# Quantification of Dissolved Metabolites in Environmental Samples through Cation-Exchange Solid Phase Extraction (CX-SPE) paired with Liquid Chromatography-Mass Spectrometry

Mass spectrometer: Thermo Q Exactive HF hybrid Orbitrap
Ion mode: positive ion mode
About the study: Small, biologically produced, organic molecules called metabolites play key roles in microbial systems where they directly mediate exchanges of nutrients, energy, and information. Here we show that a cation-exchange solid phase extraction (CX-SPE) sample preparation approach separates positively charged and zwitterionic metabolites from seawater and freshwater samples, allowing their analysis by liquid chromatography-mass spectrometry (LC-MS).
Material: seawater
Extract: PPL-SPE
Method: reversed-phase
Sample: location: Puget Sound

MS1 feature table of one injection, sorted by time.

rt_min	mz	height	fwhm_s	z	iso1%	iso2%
4.78	425.145	6.3e4	99	-	-	-
4.78	288.217	6.1e4	6	-	-	-
4.79	384.166	7.2e4	39	-	-	-
4.79	106.066	3.9e5	3	-	-	-
4.79	185.024	1.8e5	576	-	-	-
4.79	169.977	1.3e5	310	-	-	-
4.79	351.144	1.0e5	108	-	-	-
4.79	409.150	8.2e4	95	-	-	-
4.79	370.187	6.7e4	130	-	-	-
4.80	569.315	3.0e5	4	1	24	-
4.80	547.333	2.1e5	3	1	28	-
4.80	199.126	1.6e5	3	-	-	-
4.80	592.391	1.2e5	3	-	-	-
4.80	309.134	8.4e4	20	-	-	-
4.80	222.535	7.4e4	11	-	-	-
4.80	410.181	6.9e4	131	-	-	-
4.80	279.123	6.1e4	55	-	-	-
4.80	110.522	2.4e5	2	-	-	-
4.80	139.112	2.0e5	5	-	-	-
4.80	157.122	1.5e5	4	-	-	-
4.80	369.155	9.8e4	85	-	-	-
4.80	411.165	9.2e4	81	-	-	-
4.80	428.192	7.5e4	84	-	-	-
4.80	165.070	6.5e4	4	-	-	-
4.82	201.112	4.4e5	4	1	13	-
4.82	246.170	4.2e5	3	1	12	-
4.82	134.071	2.2e5	3	-	-	-
4.82	223.094	1.9e5	3	-	-	-
4.82	161.060	1.5e5	4	-	-	-
4.82	119.086	1.4e5	4	-	-	-
4.82	381.155	1.1e5	108	-	-	-
4.82	323.149	9.0e4	107	-	-	-
4.82	367.139	8.9e4	114	-	-	-
4.82	321.134	7.1e4	61	-	-	-
4.82	162.055	7.1e4	3	-	-	-
4.82	337.129	7.9e4	100	-	-	-
4.82	398.182	7.8e4	111	-	-	-
4.82	286.942	7.0e4	62	-	-	-
4.82	368.171	6.1e4	86	-	-	-
4.83	188.564	3.4e5	8	-	-	-
4.83	168.102	6.8e4	3	-	-	-
4.84	339.144	9.5e4	113	-	-	-
4.84	181.086	8.5e4	9	-	-	-
4.84	397.150	8.8e4	103	-	-	-
4.84	153.128	8.3e4	5	-	-	-
4.84	135.117	7.5e4	7	-	-	-
4.84	426.176	6.1e4	87	-	-	-
4.84	251.128	6.1e4	28	-	-	-
4.85	195.102	9.8e4	5	-	-	-
4.85	163.076	7.9e4	6	-	-	-
4.86	188.563	3.3e5	2	-	-	-
4.86	285.170	6.4e4	2	-	-	-
4.86	578.339	4.2e5	2	1	23	-
4.86	134.090	4.2e5	1	-	-	-
4.86	110.522	2.4e5	5	-	-	-
4.86	490.323	2.3e5	3	1	25	-
4.86	218.139	1.6e5	9	-	-	-
4.86	214.122	6.7e4	4	-	-	-
4.87	183.111	1.2e5	2	-	-	-
4.87	495.278	7.0e4	4	-	-	-
4.89	183.115	1.1e5	3	-	-	-
4.89	344.171	7.0e4	13	-	-	-
4.89	266.059	7.0e4	4	-	-	-
4.89	172.071	2.5e5	3	-	-	-
4.89	160.563	8.7e4	2	-	-	-
4.89	230.118	7.4e4	7	-	-	-
4.89	113.096	6.1e4	8	-	-	-
4.90	266.061	6.9e4	2	-	-	-
4.90	222.533	6.7e4	18	-	-	-
4.90	306.081	4.4e5	4	1	14	-
4.90	151.556	3.6e5	3	2	16	-
4.90	139.547	2.2e5	4	-	-	-
4.90	200.076	1.2e5	2	-	-	-
4.90	143.066	9.9e4	3	-	-	-
4.91	160.060	4.3e5	4	2	15	-
4.91	122.089	3.3e5	3	-	-	-
4.91	237.083	2.3e5	4	2	23	-
4.91	220.589	1.4e5	3	-	-	-
4.91	441.176	1.0e5	3	-	-	-
4.91	440.171	1.0e5	3	-	-	-
4.91	342.129	8.7e4	3	-	-	-
4.91	130.542	8.0e4	4	-	-	-
4.91	317.075	7.2e4	3	-	-	-
4.91	244.155	7.0e4	6	-	-	-
4.91	153.051	6.5e4	3	-	-	-
4.91	257.596	6.3e4	3	-	-	-
4.91	301.102	2.1e5	4	-	-	-
4.91	296.052	1.2e5	4	-	-	-
4.91	137.112	1.2e5	3	-	-	-
4.91	132.078	1.1e5	3	-	-	-
4.91	399.144	9.5e4	3	-	-	-
4.91	292.092	7.9e4	4	-	-	-
4.91	123.097	7.7e4	4	-	-	-
4.91	175.117	6.1e4	3	-	-	-
4.91	374.218	6.0e4	55	-	-	-
4.92	150.552	2.0e5	3	-	-	-
4.92	148.552	1.1e5	3	-	-	-
4.92	264.196	8.8e4	4	-	-	-
4.92	314.196	8.0e4	6	-	-	-
4.92	152.071	8.0e4	4	-	-	-
4.92	150.085	7.3e4	6	-	-	-
4.92	163.579	1.5e5	4	-	-	-
4.92	99.045	8.7e4	5	-	-	-
4.92	349.129	6.6e4	133	-	-	-
4.93	149.096	1.1e5	6	-	-	-
4.94	110.522	2.2e5	8	-	-	-
4.94	592.318	9.8e4	3	-	-	-
4.94	164.067	4.0e5	51	-	-	-
4.94	127.112	2.8e5	4	-	-	-
4.94	419.182	6.1e4	1	-	-	-
4.96	273.127	1.3e5	15	-	-	-
4.96	167.576	7.4e4	3	-	-	-
4.96	138.091	7.3e4	12	-	-	-
4.97	474.292	4.8e5	3	1	22	-
4.97	313.155	6.6e4	3	-	-	-
4.97	457.265	6.4e4	3	-	-	-
4.98	382.186	6.9e4	123	-	-	-
4.99	479.247	1.4e5	4	-	-	-
4.99	286.201	7.1e4	4	-	-	-
5.01	381.100	6.2e4	2	-	-	-
5.02	591.359	8.1e4	3	-	-	-
5.03	124.041	1.1e5	117	-	-	-
5.03	613.341	1.4e5	4	-	-	-
5.04	274.201	2.2e5	4	-	-	-
5.04	201.149	8.7e4	3	-	-	-
5.04	199.133	6.5e4	5	-	-	-
5.04	173.117	6.4e4	4	-	-	-
5.05	354.285	1.9e5	7	1	19	-
5.05	283.154	9.9e4	5	-	-	-
5.05	383.170	8.1e4	95	-	-	-
5.05	421.150	6.5e4	88	-	-	-
5.05	326.254	3.2e5	6	1	17	-
5.06	205.086	1.1e5	4	-	-	-
5.06	247.144	1.0e5	3	-	-	-
5.07	297.160	7.0e4	2	-	-	-
5.07	332.213	9.2e4	7	-	-	-
5.09	384.202	6.6e4	113	-	-	-
5.09	188.564	3.8e5	17	-	-	-
5.09	360.238	1.2e5	6	-	-	-
5.09	423.165	7.7e4	109	-	-	-
5.10	622.365	1.9e5	2	1	37	-
5.10	240.196	8.1e4	4	-	-	-
5.10	425.181	6.9e4	82	-	-	-
5.10	285.131	6.9e4	2	-	-	-
5.10	332.207	6.7e4	11	-	-	-
5.10	280.176	6.4e4	2	-	-	-
5.11	245.139	2.5e5	3	-	-	-
5.11	227.128	1.6e5	4	-	-	-
5.12	212.176	1.1e5	3	-	-	-
5.12	244.134	6.5e4	49	-	-	-
5.12	155.060	3.6e5	3	2	15	-
5.12	221.060	2.1e5	3	-	-	-
5.12	175.573	2.0e5	3	-	-	-
5.12	309.113	1.2e5	3	-	-	-
5.12	281.139	9.5e4	41	-	-	-
5.13	189.112	2.2e5	3	-	-	-
5.13	171.102	2.0e5	3	-	-	-
5.13	268.086	1.8e5	3	-	-	-
5.13	152.017	1.6e5	128	-	-	-
5.13	419.182	1.5e5	3	-	-	-
5.13	125.096	1.4e5	3	-	-	-
5.13	137.060	1.1e5	5	-	-	-
5.13	534.349	1.1e5	3	-	-	-
5.13	211.094	6.7e4	2	-	-	-
5.13	201.112	1.7e5	3	-	-	-
5.13	218.139	1.5e5	3	-	-	-
5.13	246.170	1.4e5	3	-	-	-
5.13	353.160	1.1e5	97	-	-	-
5.15	288.160	7.2e4	50	-	-	-
5.16	110.522	2.4e5	10	-	-	-
5.17	210.205	1.6e5	21	-	-	-
5.17	216.160	7.7e4	5	-	-	-
5.17	636.345	6.8e4	2	-	-	-
5.18	181.122	2.0e5	9	-	-	-
5.18	244.191	1.3e5	4	-	-	-
5.18	199.133	1.0e5	4	-	-	-
5.18	218.212	8.0e4	3	-	-	-
5.19	384.223	1.1e5	2	-	-	-
5.19	258.207	6.3e4	2	-	-	-
5.20	269.139	8.9e4	7	-	-	-
5.20	258.186	7.8e4	3	-	-	-
5.21	330.228	6.8e4	16	-	-	-
5.22	652.412	1.8e5	3	1	38	-
5.22	335.223	1.6e5	3	2	46	-
5.22	326.710	1.5e5	2	2	33	-
5.22	274.201	1.2e5	3	-	-	-
5.22	161.565	8.1e4	4	-	-	-
5.22	318.196	7.3e4	3	-	-	-
5.23	144.138	2.0e5	9	-	-	-
5.23	346.223	6.9e4	15	-	-	-
5.23	153.128	6.9e4	11	-	-	-
5.23	110.522	2.4e5	2	-	-	-
5.25	523.273	1.1e5	3	-	-	-
5.25	363.144	8.0e4	109	-	-	-
5.25	501.291	7.0e4	2	-	-	-
5.26	362.218	6.5e4	5	-	-	-
5.27	225.149	1.2e5	4	-	-	-
5.28	215.128	6.5e4	7	-	-	-
5.29	184.133	1.1e5	3	-	-	-
5.29	260.186	1.1e5	5	-	-	-
5.29	202.144	8.1e4	3	-	-	-
5.30	666.392	6.9e4	2	-	-	-
5.30	244.016	6.4e4	4	-	-	-
5.31	316.155	6.3e4	25	-	-	-
5.31	188.564	3.6e5	16	-	-	-
5.31	156.060	2.6e5	3	-	-	-
5.31	286.202	1.2e5	4	-	-	-
5.32	337.165	9.0e4	110	-	-	-
5.32	233.079	2.4e5	3	-	-	-
5.32	105.034	7.5e4	3	-	-	-
5.32	256.155	7.2e4	3	-	-	-
5.32	396.202	6.5e4	117	-	-	-
5.33	149.060	3.8e5	3	1	8	-
5.33	211.097	1.4e5	3	-	-	-
5.33	332.171	1.4e5	6	-	-	-
5.33	139.075	1.3e5	8	-	-	-
5.33	361.140	1.3e5	2	-	-	-
5.33	149.079	9.3e4	3	-	-	-
5.34	360.202	1.4e5	7	-	-	-
5.34	212.144	8.1e4	4	-	-	-
5.35	365.160	1.1e5	103	-	-	-
5.35	400.197	6.8e4	105	-	-	-
5.36	335.149	8.7e4	108	-	-	-
5.36	152.098	1.2e5	2	-	-	-
5.36	209.118	8.1e4	23	-	-	-
5.38	291.134	1.3e5	3	-	-	-
5.38	182.081	6.2e4	2	-	-	-
5.38	357.236	1.3e5	3	2	43	-
5.38	348.723	7.5e4	3	-	-	-
5.39	123.097	1.6e5	3	-	-	-
5.39	463.230	6.0e4	2	-	-	-
5.40	211.133	1.2e5	10	-	-	-
5.42	163.148	1.3e5	3	-	-	-
5.42	180.175	2.8e5	3	-	-	-
5.42	213.146	1.1e5	4	-	-	-
5.42	236.222	7.1e4	5	-	-	-
5.43	191.164	1.4e5	4	-	-	-
5.43	123.117	1.5e5	7	-	-	-
5.44	146.060	3.5e5	3	-	-	-
5.45	364.226	6.3e4	2	-	-	-
5.47	195.102	6.6e4	7	-	-	-
5.48	562.344	3.2e5	3	1	20	-
5.48	294.134	8.4e4	3	-	-	-
5.48	293.139	6.7e4	115	-	-	-
5.48	435.165	6.2e4	103	-	-	-
5.48	395.171	1.0e5	108	-	-	-
5.48	237.102	8.3e4	3	-	-	-
5.48	567.300	7.5e4	3	-	-	-
5.49	398.218	6.5e4	105	-	-	-
5.49	354.192	6.2e4	91	-	-	-
5.50	437.181	6.9e4	109	-	-	-
5.50	258.207	7.4e4	3	-	-	-
5.51	105.034	9.7e4	4	-	-	-
5.51	228.139	8.8e4	64	-	-	-
5.51	181.086	6.4e4	5	-	-	-
5.52	260.186	1.6e5	3	-	-	-
5.52	232.155	1.4e5	59	-	-	-
5.52	215.128	1.2e5	3	-	-	-
5.52	360.202	1.1e5	4	-	-	-
5.52	284.186	7.2e4	7	-	-	-
5.52	254.136	7.1e4	45	-	-	-
5.52	239.128	1.1e5	5	-	-	-
5.52	332.171	7.7e4	3	-	-	-
5.53	151.035	4.9e5	227	-	-	-
5.53	167.576	9.1e4	3	-	-	-
5.54	155.107	1.7e5	8	-	-	-
5.55	428.250	1.4e5	3	-	-	-
5.55	393.155	9.4e4	109	-	-	-
5.57	143.107	6.7e4	7	-	-	-
5.58	223.133	1.3e5	4	-	-	-
5.58	288.181	1.0e5	4	-	-	-
5.58	207.138	7.0e4	8	-	-	-
5.59	316.212	2.4e5	3	1	19	-
5.59	209.118	9.8e4	4	-	-	-
5.59	271.154	9.8e4	4	-	-	-
5.61	245.129	9.7e4	4	-	-	-
5.62	258.149	1.1e5	73	-	-	-
5.62	188.564	3.6e5	5	-	-	-
5.62	311.149	7.1e4	103	-	-	-
5.64	158.191	1.0e5	6	-	-	-
5.65	315.178	3.1e5	6	1	14	-
5.65	310.223	2.2e5	6	1	21	-
5.65	338.254	1.2e5	5	-	-	-
5.66	293.196	3.3e5	6	1	20	-
5.66	393.191	6.5e4	79	-	-	-
5.67	243.088	9.4e4	3	-	-	-
5.67	177.091	7.1e4	6	-	-	-
5.67	606.371	9.3e4	2	-	-	-
5.68	105.034	6.1e4	5	-	-	-
5.69	328.212	6.3e4	16	-	-	-
5.70	412.197	7.5e4	116	-	-	-
5.71	211.133	1.5e5	6	-	-	-
5.71	163.076	1.2e5	4	-	-	-
5.71	274.202	9.0e4	10	-	-	-
5.72	453.344	1.8e5	3	1	24	-
5.74	188.564	3.7e5	11	-	-	-
5.74	308.207	6.8e4	3	-	-	-
5.75	209.154	8.9e4	6	-	-	-
5.75	290.197	6.1e4	5	-	-	-
5.76	242.131	2.4e5	3	1	12	36
5.76	245.139	8.0e4	3	-	-	-
5.79	123.081	1.6e5	7	-	-	-
5.79	220.133	9.3e4	3	-	-	-
5.79	377.160	8.4e4	100	-	-	-
5.79	414.213	6.1e4	107	-	-	-
5.80	410.218	6.8e4	33	-	-	-
5.81	191.164	2.0e5	4	-	-	-
5.81	197.117	1.2e5	5	-	-	-
5.81	407.171	7.7e4	96	-	-	-
5.81	472.276	1.4e5	3	-	-	-
5.81	208.191	1.1e5	4	-	-	-
5.82	179.070	6.5e4	6	-	-	-
5.82	146.073	6.4e4	3	-	-	-
5.82	216.196	2.0e5	4	-	-	-
5.83	153.128	2.0e5	3	-	-	-
5.83	193.120	1.8e5	3	-	-	-
5.83	188.165	1.8e5	3	-	-	-
5.83	397.186	6.2e4	87	-	-	-
5.84	188.564	3.7e5	4	-	-	-
5.84	343.202	8.6e4	2	-	-	-
5.85	181.122	3.8e5	4	1	9	-
5.85	244.191	3.6e5	3	1	14	-
5.85	199.133	3.4e5	3	1	12	-
5.85	221.115	1.4e5	3	-	-	-
5.85	163.112	8.5e4	4	-	-	-
5.86	216.160	1.9e5	3	-	-	-
5.86	121.102	9.6e4	7	-	-	-
5.86	367.176	7.7e4	118	-	-	-
5.86	391.176	6.1e4	97	-	-	-
5.87	207.095	1.1e5	3	-	-	-
5.88	284.128	9.6e4	31	-	-	-
5.88	381.191	6.9e4	110	-	-	-
5.88	347.149	6.1e4	113	-	-	-
5.89	169.122	3.2e5	6	-	-	-
5.90	361.165	6.3e4	88	-	-	-
5.92	186.222	1.5e5	4	-	-	-
5.93	232.191	6.2e4	6	-	-	-
5.93	187.133	2.9e5	3	1	11	-
5.93	123.117	2.7e5	6	-	-	-
5.93	209.115	1.7e5	6	-	-	-
5.93	266.107	6.2e4	3	-	-	-
5.94	154.070	1.0e5	6	-	-	-
5.95	258.170	1.3e5	4	-	-	-
5.96	442.259	1.2e5	3	-	-	-
5.96	286.202	2.4e5	3	1	15	-
5.96	241.144	1.8e5	4	-	-	-
5.96	153.128	1.6e5	3	-	-	-
5.96	223.133	1.0e5	6	-	-	-
5.96	135.117	8.9e4	4	-	-	-
5.97	227.128	8.8e4	4	-	-	-
5.97	262.165	7.6e4	3	-	-	-
5.98	188.564	3.8e5	4	-	-	-
5.98	346.223	6.7e4	8	-	-	-
5.98	191.107	6.6e4	6	-	-	-
6.00	220.133	1.3e5	3	-	-	-
6.00	227.175	8.7e4	2	-	-	-
6.01	498.402	1.0e5	3	-	-	-
6.01	475.326	1.3e5	3	1	35	-
6.01	405.130	8.0e4	2	-	-	-
6.01	360.238	6.8e4	12	-	-	-
6.02	277.107	6.8e4	3	-	-	-
6.03	225.112	9.5e4	3	-	-	-
6.05	516.302	1.0e5	3	-	-	-
6.05	188.564	3.9e5	2	-	-	-
6.05	211.133	1.1e5	6	-	-	-
6.05	351.181	7.8e4	110	-	-	-
6.06	384.296	3.4e5	5	1	19	-
6.06	349.165	8.2e4	116	-	-	-
6.06	119.090	6.2e4	364	-	-	-
6.06	367.269	1.7e5	5	1	22	-
6.06	175.076	8.5e4	4	-	-	-
6.06	205.123	6.5e4	5	-	-	-
6.07	274.090	1.6e5	8	2	37	-
6.08	169.122	3.3e5	4	1	12	-
6.08	389.251	3.2e5	6	1	19	-
6.08	260.186	2.5e5	3	-	-	-
6.08	197.117	8.8e4	4	-	-	-
6.08	145.065	6.1e4	4	-	-	-
6.09	215.128	4.0e5	3	1	13	-
6.09	209.115	3.4e5	4	1	11	-
6.09	121.101	2.5e5	5	-	-	-
6.09	133.101	1.8e5	3	-	-	-
6.09	237.110	1.3e5	3	-	-	-
6.09	107.086	1.1e5	4	-	-	-
6.09	141.127	8.5e4	3	-	-	-
6.09	123.117	3.6e5	4	-	-	-
6.09	232.191	2.7e5	3	1	18	-
6.09	174.584	1.2e5	4	-	-	-
6.09	204.160	1.1e5	3	-	-	-
6.09	279.160	6.7e4	65	-	-	-
6.10	152.995	1.5e5	563	-	-	-
6.10	194.975	1.2e5	399	-	-	-
6.10	266.107	1.1e5	3	-	-	-
6.10	111.541	2.6e5	176	-	-	-
6.10	154.070	1.8e5	3	-	-	-
6.10	105.070	9.5e4	5	-	-	-
6.10	222.528	6.8e4	21	-	-	-
6.11	171.035	2.6e5	315	-	-	-
6.13	421.186	6.9e4	101	-	-	-
6.13	315.159	6.2e4	4	-	-	-
